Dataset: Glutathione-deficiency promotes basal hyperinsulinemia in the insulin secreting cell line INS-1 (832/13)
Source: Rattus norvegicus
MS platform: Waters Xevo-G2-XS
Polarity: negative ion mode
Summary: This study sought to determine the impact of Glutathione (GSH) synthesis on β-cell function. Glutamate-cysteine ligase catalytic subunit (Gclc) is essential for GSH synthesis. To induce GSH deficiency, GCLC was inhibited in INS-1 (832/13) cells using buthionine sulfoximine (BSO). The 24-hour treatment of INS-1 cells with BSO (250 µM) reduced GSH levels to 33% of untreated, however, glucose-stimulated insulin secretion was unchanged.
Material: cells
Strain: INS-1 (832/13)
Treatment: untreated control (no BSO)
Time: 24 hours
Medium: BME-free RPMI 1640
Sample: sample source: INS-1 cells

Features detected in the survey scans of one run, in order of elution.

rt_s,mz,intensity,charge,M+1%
469,813.399,2.1e4,1,53
469,347.110,1.9e4,1,18
469,620.055,1.5e4,-,-
469,662.157,9.9e3,-,-
469,303.082,9.8e3,-,-
469,802.192,8.2e3,-,-
469,1105.014,7.7e3,2,97
469,651.121,5.8e3,-,-
470,605.100,2.4e4,-,-
470,788.850,1.8e4,2,86
470,762.281,1.5e4,1,31
470,802.371,9.8e3,3,121
470,650.720,9.0e3,-,-
470,191.159,4.7e4,-,-
470,592.103,4.6e4,1,22
470,191.270,1.8e4,-,-
470,273.002,8.4e3,-,-
470,494.160,6.6e3,-,-
470,509.101,6.3e3,-,-
470,548.111,6.2e3,-,-
470,294.082,7.3e4,1,11
470,464.100,3.8e4,1,21
470,261.071,1.7e4,-,-
470,705.256,7.6e3,-,-
470,609.126,7.5e3,-,-
470,702.073,6.2e3,1,33
471,469.204,4.7e4,1,18
471,308.100,2.6e4,-,-
471,477.188,2.4e4,1,20
471,1044.171,2.4e4,3,150
471,156.077,2.3e4,1,9
471,907.575,1.7e4,-,-
471,866.748,1.7e4,3,146
471,306.077,1.5e4,-,-
471,553.092,1.3e4,-,-
471,237.090,1.2e4,-,-
471,349.053,1.0e4,-,-
471,495.113,8.4e3,-,-
471,914.090,8.3e3,3,154
471,369.197,7.4e3,-,-
471,934.120,7.0e3,-,-
471,179.124,6.2e3,-,-
471,933.455,6.1e3,1,64
471,680.068,8.7e4,1,5
471,679.816,5.5e4,2,113
471,680.569,3.4e4,-,-
471,1067.534,1.2e4,-,-
471,255.107,6.5e3,-,-
471,783.378,6.5e3,-,-
471,650.057,6.5e3,-,-
471,662.056,2.4e4,2,115
471,951.944,1.4e4,2,108
471,662.809,1.3e4,-,-
471,1067.661,1.3e4,-,-
471,1067.410,9.5e3,2,83
471,948.919,7.9e3,-,-
471,812.707,7.8e3,3,111
471,948.807,7.7e3,-,-
471,843.064,7.3e3,3,144
471,1068.038,7.0e3,-,-
471,1067.284,6.3e3,2,166
472,662.308,3.5e4,1,6
472,128.034,7.6e4,-,-
472,445.941,7.5e4,-,-
472,444.941,6.6e4,-,-
472,196.062,5.4e4,-,-
472,303.218,4.5e4,-,-
472,446.943,4.4e4,-,-
472,342.045,3.6e4,1,11
472,443.940,3.4e4,-,-
472,240.333,3.3e4,-,-
472,303.375,2.4e4,-,-
472,404.063,1.3e4,-,-
472,320.388,5.8e4,-,-
472,1138.894,5.6e4,3,201
472,854.166,2.6e4,2,61
472,216.049,2.3e4,1,10
472,853.917,1.6e4,2,158
472,172.060,1.6e4,-,-
472,380.028,1.3e4,1,19
472,362.017,1.1e4,-,-
472,665.079,8.3e3,-,-
472,683.329,7.7e3,-,-
472,647.068,6.7e3,-,-
472,683.126,6.6e3,-,-
473,521.984,5.0e4,1,11
473,1073.004,2.6e4,2,106
473,714.998,1.1e4,3,111
473,259.024,9.0e3,-,-
473,587.132,8.1e4,1,21
473,338.047,1.2e4,-,-
473,272.086,6.3e3,-,-
473,327.051,2.4e4,-,-
473,568.260,1.3e4,-,-
473,568.012,1.1e4,2,78
473,494.972,5.9e3,-,-
474,593.524,4.7e4,-,-
474,594.024,1.5e4,-,-
474,593.272,3.3e4,2,94
474,465.981,3.1e4,-,-
